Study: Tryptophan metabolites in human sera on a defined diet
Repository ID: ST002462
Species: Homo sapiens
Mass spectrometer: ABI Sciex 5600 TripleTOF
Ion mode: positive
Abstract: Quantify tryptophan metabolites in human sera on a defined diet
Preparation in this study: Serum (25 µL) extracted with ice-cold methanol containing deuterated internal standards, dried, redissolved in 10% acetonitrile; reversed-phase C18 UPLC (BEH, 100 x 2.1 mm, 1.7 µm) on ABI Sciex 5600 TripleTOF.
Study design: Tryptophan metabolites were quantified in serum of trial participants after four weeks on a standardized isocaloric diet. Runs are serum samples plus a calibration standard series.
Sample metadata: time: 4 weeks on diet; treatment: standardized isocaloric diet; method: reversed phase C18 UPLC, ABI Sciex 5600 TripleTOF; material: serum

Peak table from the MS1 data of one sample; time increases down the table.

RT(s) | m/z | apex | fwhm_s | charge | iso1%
1132 | 395.437 | 2.8e2 | 41 | 1 | 39
1132 | 313.182 | 2.7e2 | 28 | - | -
1132 | 303.265 | 2.4e2 | 18 | - | -
1132 | 123.110 | 1.7e2 | 28 | - | -
1132 | 457.400 | 1.6e2 | 21 | - | -
1132 | 125.104 | 1.5e2 | 16 | - | -
1132 | 327.246 | 1.2e2 | 21 | - | -
1132 | 271.147 | 1.2e2 | 32 | - | -
1132 | 355.152 | 1.1e2 | 23 | - | -
1132 | 253.210 | 1.0e2 | 32 | - | -
1132 | 405.426 | 1.0e2 | 30 | - | -
1132 | 81.076 | 7.5e1 | 30 | - | -
1132 | 153.106 | 7.1e1 | 23 | - | -
1132 | 84.051 | 6.7e1 | 14 | - | -
1134 | 307.300 | 4.1e2 | 12 | - | -
1134 | 393.256 | 2.9e2 | 23 | - | -
1134 | 199.118 | 1.5e2 | 23 | - | -
1134 | 237.137 | 1.1e2 | 46 | - | -
1134 | 355.258 | 9.9e1 | 14 | - | -
1134 | 123.092 | 8.9e1 | 25 | - | -
1134 | 311.334 | 8.7e1 | 12 | - | -
1134 | 158.169 | 7.2e1 | 14 | - | -
1136 | 351.328 | 1.1e3 | 21 | 2 | 33
1136 | 485.423 | 3.0e2 | 12 | - | -
1136 | 427.412 | 2.9e2 | 12 | - | -
1136 | 487.420 | 2.2e2 | 23 | - | -
1136 | 297.314 | 2.2e2 | 23 | - | -
1136 | 359.357 | 1.9e2 | 18 | - | -
1136 | 459.405 | 1.8e2 | 28 | - | -
1136 | 419.405 | 1.4e2 | 34 | - | -
1136 | 394.351 | 1.1e2 | 21 | - | -
1136 | 339.383 | 9.7e1 | 18 | - | -
1136 | 341.313 | 9.6e1 | 18 | - | -
1136 | 283.149 | 7.6e1 | 21 | - | -
1136 | 54.037 | 7.2e1 | 28 | - | -
1139 | 463.396 | 2.6e2 | 48 | - | -
1139 | 283.294 | 1.9e2 | 28 | - | -
1139 | 299.177 | 1.6e2 | 21 | - | -
1139 | 359.338 | 1.5e2 | 32 | - | -
1139 | 373.318 | 1.5e2 | 18 | - | -
